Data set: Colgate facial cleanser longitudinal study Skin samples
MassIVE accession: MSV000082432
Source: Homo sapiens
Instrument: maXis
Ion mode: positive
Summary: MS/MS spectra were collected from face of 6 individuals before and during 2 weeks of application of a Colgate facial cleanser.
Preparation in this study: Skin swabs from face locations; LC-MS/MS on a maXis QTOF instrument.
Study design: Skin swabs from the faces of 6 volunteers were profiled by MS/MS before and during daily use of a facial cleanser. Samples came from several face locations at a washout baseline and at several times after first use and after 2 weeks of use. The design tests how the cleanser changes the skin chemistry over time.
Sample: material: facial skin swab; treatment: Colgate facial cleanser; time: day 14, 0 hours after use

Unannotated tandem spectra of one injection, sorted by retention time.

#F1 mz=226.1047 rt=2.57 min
HIGH (over 30%): 226.107 | MID (10 to 30%): 108.084 111.117 127.077 136.044 139.105 149.060 153.089 162.031 167.070 181.089 209.149 | LOW (up to 10%): 189.042

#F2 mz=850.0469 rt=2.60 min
HIGH (over 30%): 808.002 | MID (10 to 30%): 605.215 675.979 850.054 | LOW (up to 10%): 216.952 245.936 247.932 267.013 319.931 320.930 332.010 334.142 335.162 354.139 411.941 442.012 451.976 517.159 543.964 655.984 695.981 809.007

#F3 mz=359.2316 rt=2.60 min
HIGH (over 30%): 120.084 201.125 229.111 246.137 | MID (10 to 30%): 86.093 129.102 132.102 161.071 181.097 181.117 183.109 201.086 205.108 209.111 211.114 220.023 228.133 247.135 257.126 339.198 341.225 342.190

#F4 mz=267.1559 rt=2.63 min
HIGH (over 30%): 249.112 267.158 | MID (10 to 30%): 159.084 249.148 250.114 | LOW (up to 10%): 87.097 111.046 131.974 147.091 161.062 167.069 187.069 188.082 190.055 199.082 201.057 205.082 221.106 221.156 231.124 249.059

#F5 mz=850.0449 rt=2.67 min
HIGH (over 30%): 807.993 850.050 | MID (10 to 30%): 675.983 808.999 | LOW (up to 10%): 175.986 197.089 225.093 227.925 243.140 246.930 276.143 285.202 297.926 326.023 349.000 543.955 563.941 605.217 606.237 622.210 676.982 693.980

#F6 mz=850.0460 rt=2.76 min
HIGH (over 30%): 808.002 850.051 | MID (10 to 30%): 675.981 809.010 | LOW (up to 10%): 177.986 185.124 245.941 267.138 339.147 348.979 411.943 431.951 451.957 471.965 504.274 505.138 523.958 535.133 543.972 563.969 676.985 718.327

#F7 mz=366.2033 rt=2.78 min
HIGH (over 30%): 99.042 110.067 118.083 127.071 169.130 173.126 197.133 201.120 247.059 247.143 321.222 364.184 364.214 | MID (10 to 30%): 152.113 153.080 167.142 203.061 220.151 252.101 283.167 301.148 349.349

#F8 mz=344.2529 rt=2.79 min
HIGH (over 30%): 181.048 213.160 | MID (10 to 30%): 132.105 182.050 199.058 214.166 309.134 325.093 342.198 | LOW (up to 10%): 109.035 186.124 198.121 211.143 216.100 228.150 229.979 237.136 239.109 269.007 284.206 299.040 342.231

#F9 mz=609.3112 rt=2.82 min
HIGH (over 30%): 609.307 | MID (10 to 30%): 86.098 307.156 | LOW (up to 10%): 201.119 213.125 229.030 247.140 260.086 306.213 309.197 323.155 330.174 343.104 353.244 369.180 383.149 393.077 393.170 411.233 452.231 591.360 592.373

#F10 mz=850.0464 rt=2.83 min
HIGH (over 30%): 807.996 | MID (10 to 30%): 675.972 809.005 850.042 | LOW (up to 10%): 253.111 267.135 269.111 286.003 309.973 327.079 354.144 361.965 388.983 452.934 543.956 560.191 563.962 635.968 655.974 847.430

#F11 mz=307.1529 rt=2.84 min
HIGH (over 30%): 181.052 307.154 | MID (10 to 30%): 133.084 139.049 187.109 194.117 218.083 236.110 249.110 250.154 253.169 259.064 259.105 265.148 271.179 273.100 289.177 305.077 305.105 | LOW (up to 10%): 234.197

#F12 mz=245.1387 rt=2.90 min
HIGH (over 30%): 245.141 | MID (10 to 30%): 109.104 140.111 227.120 243.222 | LOW (up to 10%): 99.044 111.039 189.107 208.138

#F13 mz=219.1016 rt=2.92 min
HIGH (over 30%): 219.104 | MID (10 to 30%): 97.107 101.060 129.051 157.064 186.068 201.088 | LOW (up to 10%): 189.095

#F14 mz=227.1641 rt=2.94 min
HIGH (over 30%): 109.103 127.111 209.156 227.166 | MID (10 to 30%): 95.084 107.079 123.082 126.097 128.078 135.111 146.964 151.114 153.085 167.096 169.124 173.138 180.952 191.145 211.136

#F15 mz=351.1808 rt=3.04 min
HIGH (over 30%): 99.044 117.084 121.040 160.088 160.116 183.104 191.073 219.071 219.100 249.056 263.196 264.157 285.179 305.037 305.136 307.145 308.250 310.087 327.162 332.198 335.184 349.192

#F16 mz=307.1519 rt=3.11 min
HIGH (over 30%): 307.153 | LOW (up to 10%): 115.003 120.080 131.033 208.110 245.138 249.148 259.104 260.093 264.192 271.183 289.139 305.130 305.180 305.221

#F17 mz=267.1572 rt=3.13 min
HIGH (over 30%): 249.117 267.154 | MID (10 to 30%): 125.063 140.070 163.145 175.107 189.090 209.117 231.142 249.144 | LOW (up to 10%): 105.033 131.085 156.998 159.088 179.157 183.946 206.091 208.074 231.097 243.064 247.138 265.153

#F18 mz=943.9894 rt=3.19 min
HIGH (over 30%): 943.994 | MID (10 to 30%): 182.093 205.051 304.105 321.117 339.083 399.235 452.115 511.187 575.210 632.308 657.247 746.247 | LOW (up to 10%): 165.053 181.046 361.042 403.142 425.155 472.029 475.271 506.212 941.398

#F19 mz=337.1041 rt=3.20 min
HIGH (over 30%): 172.094 335.181 337.104 | MID (10 to 30%): 101.076 117.076 144.098 166.085 181.123 237.035 251.063 257.121 263.094 315.068 321.165 | LOW (up to 10%): 155.082 175.103 221.093 221.150 243.031 279.202 296.335 335.220

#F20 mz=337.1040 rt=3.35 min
HIGH (over 30%): 337.108 | MID (10 to 30%): 195.103 205.014 205.130 209.106 210.080 276.199 290.110 321.242 335.186 | LOW (up to 10%): 137.062 139.056 171.138 189.089 222.065 279.169 301.082 318.160 319.194 319.288 333.187 335.254

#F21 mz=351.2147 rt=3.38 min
HIGH (over 30%): 351.213 | LOW (up to 10%): 111.042 120.082 156.075 166.090 192.073 205.091 210.104 234.927 251.131 264.133 277.111 292.135 297.185 315.202 327.154 332.121 333.210 335.227 335.266 349.169 349.192

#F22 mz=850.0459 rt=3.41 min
HIGH (over 30%): 808.000 | MID (10 to 30%): 543.968 563.964 675.977 809.013 850.045 | LOW (up to 10%): 226.081 236.964 237.949 247.930 290.934 292.931 337.943 354.198 359.949 382.152 417.233 431.957 451.954 562.935 592.025 720.124

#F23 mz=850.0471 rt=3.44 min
HIGH (over 30%): 808.000 850.051 | MID (10 to 30%): 808.999 | LOW (up to 10%): 118.052 227.926 228.916 236.957 239.104 247.935 431.943 471.968 543.971 656.998 675.979 677.984 695.973 814.292

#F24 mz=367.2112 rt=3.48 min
HIGH (over 30%): 365.142 365.196 365.234 367.213 | MID (10 to 30%): 147.112 165.088 181.117 183.050 185.145 229.060 233.208 265.144 267.129 273.142 294.152 297.156 307.182 309.168 331.171 344.030 349.162 350.318

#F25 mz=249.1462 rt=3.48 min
HIGH (over 30%): 81.073 173.132 175.105 189.111 215.141

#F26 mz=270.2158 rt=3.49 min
HIGH (over 30%): 210.184 225.135 227.211 233.225 251.237 | MID (10 to 30%): 149.066 156.083 160.089 175.118 180.173 193.159 199.168 227.065 247.217 251.197 252.288 253.133 254.175 | LOW (up to 10%): 228.220 243.134

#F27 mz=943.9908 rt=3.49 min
HIGH (over 30%): 943.985 | MID (10 to 30%): 123.078 179.065 181.100 194.081 199.072 207.085 211.136 271.095 286.143 311.043 323.044 402.171 451.500 467.094 526.287 538.530 542.306 563.109 618.179 643.143 791.711

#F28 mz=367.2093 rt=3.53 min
HIGH (over 30%): 134.097 168.041 174.065 217.148 221.115 242.164 257.144 280.156 294.867 295.021 307.153 349.230 365.188 365.229 | MID (10 to 30%): 184.181 214.120 279.114 289.134 289.180 331.197 365.158 | LOW (up to 10%): 365.133

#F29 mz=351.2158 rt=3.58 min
HIGH (over 30%): 351.212 | MID (10 to 30%): 141.094 234.154 286.177 291.158 332.214 335.103 335.219 349.200 | LOW (up to 10%): 163.103 163.117 184.076 273.042 275.161 309.186 311.083 311.136 328.150 333.219 349.160

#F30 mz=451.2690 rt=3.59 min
HIGH (over 30%): 451.266 | MID (10 to 30%): 181.050 449.254 | LOW (up to 10%): 125.055 157.101 209.150 239.121 253.069 265.081 268.131 275.158 278.221 285.073 294.123 301.121 327.076 327.185 329.105 336.157 427.147 434.280 448.205

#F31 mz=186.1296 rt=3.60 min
HIGH (over 30%): 186.130 | MID (10 to 30%): 127.096 161.975 163.113 164.116 168.156 169.120 181.127

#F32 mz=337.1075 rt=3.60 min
HIGH (over 30%): 337.105 | MID (10 to 30%): 151.076 167.103 175.070 176.067 197.080 275.210 301.214 308.029 318.223 335.176 | LOW (up to 10%): 174.100 177.068 224.874 245.115 254.164 257.160 277.106 277.135 312.048 317.165

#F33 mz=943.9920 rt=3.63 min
HIGH (over 30%): 943.993 | MID (10 to 30%): 130.062 131.051 166.084 181.078 207.066 228.078 245.125 312.188 330.225 407.006 473.162 473.249 481.255 504.181 523.151 527.175 545.929 549.073 559.286 615.247 765.272

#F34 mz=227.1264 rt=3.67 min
HIGH (over 30%): 95.084 121.071 181.137 204.974 209.109 210.120 | MID (10 to 30%): 93.026 163.106

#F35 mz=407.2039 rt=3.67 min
HIGH (over 30%): 407.199 | MID (10 to 30%): 137.065 188.082 203.071 213.147 228.153 239.086 245.137 249.106 251.128 255.159 267.152 292.192 293.130 297.176 372.213 389.207 391.218 | LOW (up to 10%): 207.159 349.159 371.261 373.243

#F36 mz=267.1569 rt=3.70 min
HIGH (over 30%): 267.153 | MID (10 to 30%): 95.087 147.077 189.126 220.064 244.057 249.151 249.185 | LOW (up to 10%): 225.073

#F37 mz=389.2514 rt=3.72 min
HIGH (over 30%): 389.253 | LOW (up to 10%): 165.096 167.034 169.086 175.112 193.078 194.062 211.079 219.123 249.091 249.113 253.172 270.166 319.116 322.219 326.246 333.164 345.233 354.258 356.188 359.152 387.175

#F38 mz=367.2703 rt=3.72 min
HIGH (over 30%): 114.090 125.104 164.079 165.085 175.130 225.109 248.202 251.191 252.118 260.110 267.164 282.063 291.172 309.237 331.200 339.216 348.206 365.200 367.271 | MID (10 to 30%): 156.069 201.118 275.202

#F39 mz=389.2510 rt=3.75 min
HIGH (over 30%): 389.246 | MID (10 to 30%): 233.218 270.139 336.265 338.109 354.267 387.241 387.273 | LOW (up to 10%): 99.042 167.040 217.087 230.088 231.103 241.165 285.112 293.217 317.065 330.167 335.204 345.175 353.235 374.132

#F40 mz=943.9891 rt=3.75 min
HIGH (over 30%): 943.987 | MID (10 to 30%): 95.054 175.074 177.055 193.089 194.084 205.129 210.085 235.136 268.081 271.052 271.103 275.137 291.092 359.181 403.094 413.099 416.223 760.001 837.085 925.512 | LOW (up to 10%): 831.284

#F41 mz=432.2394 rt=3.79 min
HIGH (over 30%): 167.086 240.105 432.236 | MID (10 to 30%): 85.038 98.068 139.105 175.015 177.072 181.105 185.079 198.144 286.108 295.195 304.120 351.224 373.101 373.210 379.209 388.105 395.246 396.179 417.268

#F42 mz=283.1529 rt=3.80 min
HIGH (over 30%): 283.151 | MID (10 to 30%): 169.121 209.189 219.209 222.141 223.129 264.171 265.191 265.253 281.095 281.179

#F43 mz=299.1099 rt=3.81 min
HIGH (over 30%): 299.107 | MID (10 to 30%): 201.086 211.059 216.898 217.152 227.072 237.189 239.233 257.247 280.143 297.159 297.207 | LOW (up to 10%): 109.100 153.086 195.209 238.095 266.105 277.266 279.131

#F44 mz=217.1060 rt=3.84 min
HIGH (over 30%): 97.098 127.071 174.962

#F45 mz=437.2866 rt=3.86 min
HIGH (over 30%): 435.270 437.286 | MID (10 to 30%): 193.097 227.132 243.151 293.180 355.279 435.237 | LOW (up to 10%): 169.133 179.110 203.130 210.108 271.122 272.118 275.114 279.164 301.036 349.121 376.244 389.237 417.271 419.274

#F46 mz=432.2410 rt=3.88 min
HIGH (over 30%): 432.241 | MID (10 to 30%): 240.101 291.195 304.125 357.195 414.238 430.234 | LOW (up to 10%): 143.104 165.068 167.055 179.066 209.084 242.210 243.175 246.083 258.115 333.178 343.144 343.187 359.113 367.255 399.228

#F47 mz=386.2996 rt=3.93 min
HIGH (over 30%): 284.260 | MID (10 to 30%): 110.095 129.106 149.095 158.115 160.131 164.083 199.178 227.168 230.076 245.086 282.237 293.147 337.125 339.056 345.122 351.251 370.264 386.304 | LOW (up to 10%): 173.112 342.139 355.115

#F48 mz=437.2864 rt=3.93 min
HIGH (over 30%): 437.284 | MID (10 to 30%): 96.064 191.068 206.126 209.117 211.095 237.075 267.124 295.229 318.171 342.236 349.201 377.240 392.167 408.111 419.303 435.220 435.276 | LOW (up to 10%): 111.079 191.106 256.909 385.242

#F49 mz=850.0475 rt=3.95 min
HIGH (over 30%): 808.006 850.051 | MID (10 to 30%): 543.960 675.982 809.006 | LOW (up to 10%): 142.075 173.993 194.067 205.087 238.952 245.008 246.934 248.928 299.922 317.936 482.999 505.264 521.962 523.970 572.638 581.994 655.986

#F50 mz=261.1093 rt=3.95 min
HIGH (over 30%): 261.109 | MID (10 to 30%): 200.197 219.149 | LOW (up to 10%): 97.062 197.154 209.148 227.178 243.223

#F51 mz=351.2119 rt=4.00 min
HIGH (over 30%): 316.199 349.197 | MID (10 to 30%): 110.074 111.079 153.096 165.122 171.119 183.104 189.018 191.100 209.113 225.165 253.191 255.073 269.034 274.217 275.158 286.179 292.152 306.077 311.834 327.166

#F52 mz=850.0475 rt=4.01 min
HIGH (over 30%): 808.000 850.041 | MID (10 to 30%): 543.981 675.968 809.004 | LOW (up to 10%): 167.067 175.987 251.931 261.963 275.168 277.070 319.944 326.139 337.245 346.199 417.232 523.963 563.951 563.992 564.987 583.966 635.991

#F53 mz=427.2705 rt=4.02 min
HIGH (over 30%): 91.053 99.044 137.077 147.102 159.117 175.142 181.100 193.118 202.087 245.149 246.156 249.168 269.090 293.211 311.182 324.108 348.168 410.250 424.261 425.199 425.244 425.283

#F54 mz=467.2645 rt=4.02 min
HIGH (over 30%): 467.265 | MID (10 to 30%): 97.030 122.100 251.126 265.143 269.156 309.160 388.271 401.006 449.269 465.250 | LOW (up to 10%): 173.083 232.104 287.120 293.215 299.135 311.150 391.976 405.238 406.313 430.287 447.241

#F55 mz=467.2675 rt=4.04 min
HIGH (over 30%): 467.271 | MID (10 to 30%): 95.045 143.103 147.082 176.122 251.133 277.214 293.145 428.283 429.246 431.237 449.264 465.249 465.299 | LOW (up to 10%): 243.221 265.182 294.183 302.212 407.182 415.267 421.214 465.169

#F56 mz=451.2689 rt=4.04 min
HIGH (over 30%): 451.266 | MID (10 to 30%): 112.086 207.098 209.077 219.096 224.067 233.200 251.128 312.222 313.205 335.184 401.272 449.261 | LOW (up to 10%): 95.048 212.149 213.179 246.136 268.123 307.212 311.112 351.171 352.241

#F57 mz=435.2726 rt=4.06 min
HIGH (over 30%): 435.270 | MID (10 to 30%): 165.093 245.139 269.181 417.262 | LOW (up to 10%): 163.142 167.070 175.142 192.112 195.171 202.065 211.094 213.115 231.124 251.112 293.204 336.188 347.201 373.007 376.228 401.220 433.232

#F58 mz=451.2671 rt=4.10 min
HIGH (over 30%): 449.247 451.264 | MID (10 to 30%): 109.100 143.089 261.102 309.169 449.298 | LOW (up to 10%): 110.068 125.097 150.044 179.099 191.100 235.098 251.130 335.181 336.188 339.283 351.267 392.230 393.222 394.221 431.209

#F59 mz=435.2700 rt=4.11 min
HIGH (over 30%): 435.273 | MID (10 to 30%): 220.110 | LOW (up to 10%): 123.046 142.094 209.072 213.113 221.056 225.110 225.167 233.078 267.107 296.159 297.180 304.206 309.113 374.248 375.162 413.129 416.273 418.260 418.292 433.221

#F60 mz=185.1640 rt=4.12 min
HIGH (over 30%): 142.160 | MID (10 to 30%): 163.117 167.106 167.143 185.163 | LOW (up to 10%): 139.111
